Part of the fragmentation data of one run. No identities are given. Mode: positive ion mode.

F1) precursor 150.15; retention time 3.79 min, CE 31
107.09 5; 121.00 22; 122.15 29; 123.09 99; 129.99 15; 131.05 90; 132.12 100; 133.11 23; 150.17 21.

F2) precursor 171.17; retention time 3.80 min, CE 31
72.09 11; 89.10 100.

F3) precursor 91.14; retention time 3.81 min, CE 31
59.17 31; 61.27 33; 63.20 25; 72.12 80; 73.15 100; 91.08 22.

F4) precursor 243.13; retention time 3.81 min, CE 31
172.15 100; 173.14 13; 198.07 80; 199.32 14; 200.08 87; 201.13 10; 216.08 16; 225.29 3; 226.06 28; 227.08 4; 243.14 16.

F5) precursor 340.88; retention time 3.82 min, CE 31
156.14 6; 171.12 100; 310.16 6.

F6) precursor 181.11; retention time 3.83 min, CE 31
133.16 62; 134.14 100; 135.11 21; 148.95 40; 162.02 3; 163.09 6.

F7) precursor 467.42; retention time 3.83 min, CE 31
221.25 3; 229.60 7; 251.67 8; 273.59 10; 295.48 4; 317.51 6; 405.83 3; 414.84 5; 436.74 5; 450.29 100; 458.73 42.

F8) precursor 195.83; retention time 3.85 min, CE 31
163.34 12; 164.07 100; 177.09 7; 178.03 8; 179.16 3.

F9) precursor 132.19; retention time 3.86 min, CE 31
86.16 100.

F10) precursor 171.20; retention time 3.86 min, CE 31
72.07 11; 89.09 100; 125.07 6; 152.09 8; 153.16 9.

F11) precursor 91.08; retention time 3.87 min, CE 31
58.21 6; 59.07 59; 60.31 3; 61.29 4; 62.19 12; 63.13 6; 72.17 100; 73.05 38; 91.17 7.

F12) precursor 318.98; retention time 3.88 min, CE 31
150.16 9; 151.27 9; 167.16 22; 271.25 10; 272.21 56; 273.22 14; 275.10 12; 276.90 18; 286.38 17; 290.18 10; 291.92 7; 299.35 21; 300.21 100; 301.19 46.

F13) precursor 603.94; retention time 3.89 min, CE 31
272.29 4; 300.32 4; 301.09 30; 302.09 100; 303.10 46; 304.15 3.

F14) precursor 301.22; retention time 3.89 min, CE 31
133.13 67; 134.14 100; 270.33 3; 271.20 12.

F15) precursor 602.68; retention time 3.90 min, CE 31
301.00 100; 302.19 91; 432.21 46; 433.27 71; 434.50 67; 528.09 29; 555.29 36; 557.47 37; 565.20 32; 571.14 40; 572.24 37; 583.25 44; 584.42 42; 585.33 60.

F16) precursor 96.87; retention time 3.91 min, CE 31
55.17 68; 67.15 11; 68.16 6; 69.14 86; 79.12 100; 96.92 9.

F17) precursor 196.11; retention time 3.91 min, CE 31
149.25 11; 150.12 100; 163.28 11; 163.98 51.

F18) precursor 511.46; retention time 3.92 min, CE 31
177.12 5; 207.58 5; 221.10 10; 229.64 11; 251.52 18; 265.10 5; 273.68 20; 295.43 12; 317.64 10; 458.91 13; 480.81 14; 493.75 15; 494.35 100; 502.69 11.

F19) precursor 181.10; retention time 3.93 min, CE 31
133.06 67; 134.12 100; 135.11 23; 148.99 50; 162.08 4; 163.12 9.

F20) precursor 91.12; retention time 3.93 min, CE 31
58.16 4; 59.03 56; 61.92 18; 63.05 16; 72.17 100; 73.11 22; 74.29 12; 91.15 23.

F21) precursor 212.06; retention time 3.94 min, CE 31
149.08 58; 150.16 12; 151.20 9; 166.04 13; 167.11 8; 169.12 10; 175.20 15; 177.21 30; 179.15 16; 180.09 12; 183.10 20; 193.27 100; 194.05 80; 195.11 44.

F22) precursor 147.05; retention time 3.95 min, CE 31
85.14 54; 86.19 100; 87.16 9; 100.05 13; 101.05 12; 101.91 13; 104.01 9; 105.03 10; 114.99 25; 118.17 33; 119.16 22; 128.03 80; 129.11 38; 130.10 10.

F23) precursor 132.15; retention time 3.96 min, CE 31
86.12 100.

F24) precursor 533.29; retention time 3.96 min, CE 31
177.17 5; 221.09 9; 229.51 13; 243.00 7; 251.48 18; 265.08 6; 273.56 15; 295.37 14; 317.39 8; 339.29 5; 471.62 5; 480.78 14; 502.82 16; 516.23 100.

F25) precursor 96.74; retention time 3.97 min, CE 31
54.41 5; 55.14 58; 67.22 16; 69.09 100; 79.13 78.

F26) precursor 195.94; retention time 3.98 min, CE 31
134.15 3; 150.11 8; 163.20 26; 164.00 100; 167.09 4; 177.10 8; 178.03 10.

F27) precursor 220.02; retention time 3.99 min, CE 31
173.05 4; 186.98 5; 191.07 3; 201.09 7; 202.32 34; 203.07 100.

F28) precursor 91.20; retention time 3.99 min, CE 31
57.04 31; 59.13 100; 63.17 42; 73.14 73; 74.25 4; 91.28 38.

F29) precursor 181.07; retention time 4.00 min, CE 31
123.18 3; 132.31 4; 133.17 62; 134.13 100; 135.17 22; 148.99 33; 162.00 3; 163.06 12.

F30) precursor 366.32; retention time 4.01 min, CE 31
264.21 10; 292.24 5; 293.28 7; 305.26 5; 320.29 100; 321.29 23; 322.31 7.

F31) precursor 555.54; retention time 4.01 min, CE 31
207.64 5; 221.05 15; 229.63 14; 243.11 6; 251.55 23; 265.09 6; 273.47 18; 295.54 17; 317.69 9; 361.38 5; 493.82 7; 502.81 18; 524.86 18; 538.29 100.

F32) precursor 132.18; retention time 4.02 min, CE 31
86.11 100.

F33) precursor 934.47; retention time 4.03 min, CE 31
718.38 51; 831.68 80; 832.50 55; 874.33 48; 875.43 46; 876.23 77; 877.37 62; 900.09 48; 905.92 89; 906.79 100; 910.77 73; 913.32 58; 915.50 76; 916.33 84.

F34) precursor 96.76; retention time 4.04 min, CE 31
55.12 66; 67.32 3; 68.50 11; 69.18 65; 79.11 100; 81.12 7.

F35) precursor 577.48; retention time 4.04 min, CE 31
177.12 8; 207.63 7; 221.09 17; 229.68 18; 243.28 11; 251.67 20; 265.06 9; 273.66 24; 295.39 15; 317.49 9; 515.84 8; 524.85 17; 546.89 25; 560.32 100.

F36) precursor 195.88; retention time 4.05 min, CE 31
134.14 5; 135.13 5; 150.09 4; 163.25 26; 163.99 100; 177.17 9; 178.07 10.

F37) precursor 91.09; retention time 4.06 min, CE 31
56.08 3; 59.08 22; 61.97 18; 63.07 10; 72.11 100; 73.21 42.

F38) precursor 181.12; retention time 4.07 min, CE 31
133.07 65; 134.12 100; 135.11 23; 148.97 46; 161.98 3; 163.08 10.

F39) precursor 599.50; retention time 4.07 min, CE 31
177.13 8; 221.05 19; 229.57 17; 243.26 12; 251.52 23; 265.04 13; 273.65 21; 295.65 16; 317.62 10; 353.10 8; 538.17 8; 546.86 22; 568.86 29; 582.37 100.

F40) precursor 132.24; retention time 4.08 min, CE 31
86.12 100.

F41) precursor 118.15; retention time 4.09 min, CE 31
72.10 100; 91.09 8.

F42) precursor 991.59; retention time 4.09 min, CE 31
891.19 48; 912.65 22; 918.51 24; 919.59 31; 921.12 21; 933.30 22; 964.72 22; 968.80 33; 970.19 70; 971.36 100; 973.03 29; 975.40 43; 976.08 32; 977.55 60.

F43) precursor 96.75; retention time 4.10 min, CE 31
55.05 52; 67.09 4; 69.15 82; 79.11 100.

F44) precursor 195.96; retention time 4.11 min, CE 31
134.14 100; 135.10 62; 136.13 9; 163.25 4; 163.95 35.

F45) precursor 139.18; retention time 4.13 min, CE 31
69.05 100; 83.14 10; 95.14 6; 97.18 5; 107.11 4; 121.16 37; 139.20 6.

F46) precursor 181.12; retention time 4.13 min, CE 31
132.20 3; 133.16 62; 134.16 100; 135.10 23; 148.96 34; 162.07 4; 163.08 7.

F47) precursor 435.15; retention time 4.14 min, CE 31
423.63 100.

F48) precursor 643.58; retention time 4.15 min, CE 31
221.04 27; 229.52 19; 243.15 12; 251.61 29; 264.99 13; 273.56 25; 295.69 17; 317.62 12; 559.72 11; 581.81 15; 590.88 35; 612.77 23; 626.16 100; 626.81 29.

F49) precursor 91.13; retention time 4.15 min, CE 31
58.11 6; 59.16 29; 60.16 9; 60.87 5; 62.00 4; 63.13 11; 72.11 100; 73.11 37; 74.25 7; 79.22 22; 91.26 14.

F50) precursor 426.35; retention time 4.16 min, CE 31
324.24 10; 365.30 3; 380.30 100; 381.29 23; 382.33 14; 383.29 3.

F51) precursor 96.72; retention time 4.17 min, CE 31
55.18 25; 69.20 40; 79.11 100.

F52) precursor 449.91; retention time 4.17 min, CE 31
438.33 100.

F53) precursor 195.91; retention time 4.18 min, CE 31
134.09 22; 135.07 15; 149.14 3; 151.09 3; 163.17 14; 163.98 100; 167.05 3; 177.08 11; 178.02 10; 179.06 3.

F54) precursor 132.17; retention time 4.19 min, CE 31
86.10 100.

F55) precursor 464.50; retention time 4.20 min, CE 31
452.96 100.

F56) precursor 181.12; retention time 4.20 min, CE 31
132.32 5; 133.18 65; 134.16 100; 135.10 23; 148.98 41; 162.09 4; 163.07 6.

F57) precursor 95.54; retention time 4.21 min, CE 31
63.19 53; 67.04 100; 68.25 20; 77.90 6; 78.94 21.

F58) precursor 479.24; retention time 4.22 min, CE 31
467.71 100.

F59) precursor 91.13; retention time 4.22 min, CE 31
59.08 41; 60.36 5; 60.97 4; 62.20 7; 63.38 3; 72.07 100; 73.19 47; 74.20 8; 91.09 11.

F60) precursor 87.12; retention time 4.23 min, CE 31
55.06 3; 69.10 100.

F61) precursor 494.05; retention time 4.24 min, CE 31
305.86 3; 335.16 4; 482.33 100.

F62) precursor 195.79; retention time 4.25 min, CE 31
89.16 4; 133.05 4; 134.17 14; 135.09 9; 149.20 4; 150.11 3; 151.06 6; 163.22 31; 163.95 100; 167.08 8; 177.05 19; 178.08 21; 179.15 4.

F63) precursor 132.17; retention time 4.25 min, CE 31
86.10 100.

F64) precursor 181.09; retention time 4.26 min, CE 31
132.11 3; 133.15 63; 134.14 100; 135.11 21; 149.06 39; 162.01 4; 163.05 8.

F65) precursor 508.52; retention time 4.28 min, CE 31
251.50 3; 273.55 3; 291.17 3; 320.44 4; 335.16 4; 349.73 3; 497.00 100.

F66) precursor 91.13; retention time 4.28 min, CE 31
59.05 100; 60.88 3; 62.23 17; 62.93 12; 72.10 48; 73.10 74; 74.22 19.

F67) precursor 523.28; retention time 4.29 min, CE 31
229.61 3; 243.10 3; 251.71 4; 273.69 4; 305.84 3; 320.46 4; 335.10 5; 349.66 3; 364.53 3; 488.12 4; 511.69 100.

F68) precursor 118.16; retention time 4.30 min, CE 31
57.19 3; 72.10 100; 85.02 4.

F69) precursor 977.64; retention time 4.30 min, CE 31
748.38 37; 833.66 44; 902.79 50; 926.40 35; 931.79 37; 932.68 100; 940.61 41; 946.41 58; 949.53 48; 951.48 83; 953.44 65; 955.78 84; 959.27 35; 965.07 72.

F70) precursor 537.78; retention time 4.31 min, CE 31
221.06 4; 229.50 3; 251.53 6; 273.59 5; 300.17 4; 305.90 6; 320.43 4; 329.50 3; 335.19 4; 349.95 6; 364.45 3; 502.56 4; 517.50 3; 526.35 100.

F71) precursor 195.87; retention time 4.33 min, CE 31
151.09 3; 163.30 21; 163.98 100; 177.12 9; 178.08 9; 179.06 9.

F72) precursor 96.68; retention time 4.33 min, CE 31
55.15 70; 69.19 100; 79.15 84; 97.04 18.

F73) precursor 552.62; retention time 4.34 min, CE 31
221.14 5; 229.60 4; 251.56 5; 273.48 5; 291.22 4; 295.61 5; 305.74 4; 320.52 6; 335.27 9; 349.78 5; 364.37 4; 517.41 7; 532.22 6; 540.98 100.

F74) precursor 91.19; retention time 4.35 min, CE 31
59.02 79; 62.24 47; 63.16 37; 72.08 45; 73.12 100; 91.28 12.

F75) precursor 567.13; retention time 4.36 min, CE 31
221.10 6; 229.65 7; 251.63 9; 273.36 8; 291.27 7; 295.61 9; 305.89 7; 320.61 7; 335.27 9; 349.69 6; 379.05 6; 532.07 7; 546.80 9; 555.72 100.

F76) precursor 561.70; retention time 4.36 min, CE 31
177.13 58; 221.09 100; 229.66 62; 243.14 73; 251.47 89; 265.10 66; 270.94 84; 273.55 100; 291.16 52; 295.44 53; 300.17 78; 314.72 65; 358.74 52; 546.03 67.

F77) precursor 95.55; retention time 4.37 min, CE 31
63.14 29; 67.04 100; 67.94 26; 76.78 6; 78.12 4; 79.21 28; 88.13 9.

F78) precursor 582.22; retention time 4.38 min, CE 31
221.03 7; 229.60 6; 251.63 11; 273.62 11; 291.18 6; 295.51 8; 305.81 7; 320.51 12; 335.21 10; 349.95 6; 364.50 8; 546.80 11; 561.42 7; 570.43 100.

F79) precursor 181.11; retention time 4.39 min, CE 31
132.28 4; 133.16 59; 134.13 100; 135.12 25; 149.03 26; 162.09 4; 163.14 8.

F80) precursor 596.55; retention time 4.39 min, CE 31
221.19 14; 251.69 12; 273.48 11; 285.64 7; 291.21 9; 295.68 11; 305.89 7; 317.66 8; 320.40 7; 335.14 11; 364.56 10; 561.46 9; 576.08 11; 585.10 100.

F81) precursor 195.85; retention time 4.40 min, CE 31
163.17 11; 163.95 100; 177.05 9; 178.02 9.

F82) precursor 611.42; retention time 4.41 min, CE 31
221.26 15; 229.58 13; 243.05 11; 251.77 21; 265.14 9; 273.55 19; 295.47 12; 300.16 9; 320.57 13; 335.13 15; 349.95 13; 576.11 15; 590.60 15; 599.73 100.

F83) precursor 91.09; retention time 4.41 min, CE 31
59.05 68; 61.01 5; 62.09 17; 63.18 21; 72.13 100; 73.16 36; 91.03 39.

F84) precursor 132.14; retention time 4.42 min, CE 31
86.12 100.

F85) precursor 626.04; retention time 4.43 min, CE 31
221.08 27; 229.58 17; 251.55 17; 264.97 13; 273.50 14; 295.56 15; 305.84 13; 320.40 23; 335.08 11; 349.91 12; 364.54 13; 590.72 16; 605.44 24; 614.38 100.

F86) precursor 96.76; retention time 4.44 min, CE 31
55.16 100; 67.35 5; 69.04 94; 79.16 90; 97.14 7.

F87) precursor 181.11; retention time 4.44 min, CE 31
132.32 4; 133.18 64; 134.12 100; 135.11 27; 148.94 51; 161.98 4; 163.05 9.

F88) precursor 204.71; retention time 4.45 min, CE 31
60.08 4; 161.03 25; 169.34 7; 170.15 17; 172.03 9; 173.08 8; 177.15 4; 179.01 6; 186.04 35; 187.05 100; 188.07 6.

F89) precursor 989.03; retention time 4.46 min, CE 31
817.25 19; 848.96 11; 904.55 33; 916.48 11; 919.61 15; 952.56 9; 955.76 29; 957.43 22; 963.35 100; 964.98 10; 968.84 10; 972.03 13; 973.93 17; 974.87 9.

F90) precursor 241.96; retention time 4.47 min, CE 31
225.10 100.

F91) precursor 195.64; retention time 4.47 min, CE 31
89.14 4; 91.14 5; 105.13 9; 133.12 8; 135.15 5; 149.05 8; 150.37 8; 151.11 100; 152.20 12; 163.06 45; 164.00 54; 167.18 12; 177.10 22; 178.11 23.

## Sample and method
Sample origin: Rattus norvegicus
Instrument: Thermo Q Exactive Orbitrap
Study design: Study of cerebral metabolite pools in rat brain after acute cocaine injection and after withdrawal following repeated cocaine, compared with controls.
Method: positive mode, reversed phase C18-PFP
Material: brain tissue
Sample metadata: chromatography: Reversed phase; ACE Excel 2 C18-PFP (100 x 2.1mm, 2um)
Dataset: Cocaine administration and withdrawal
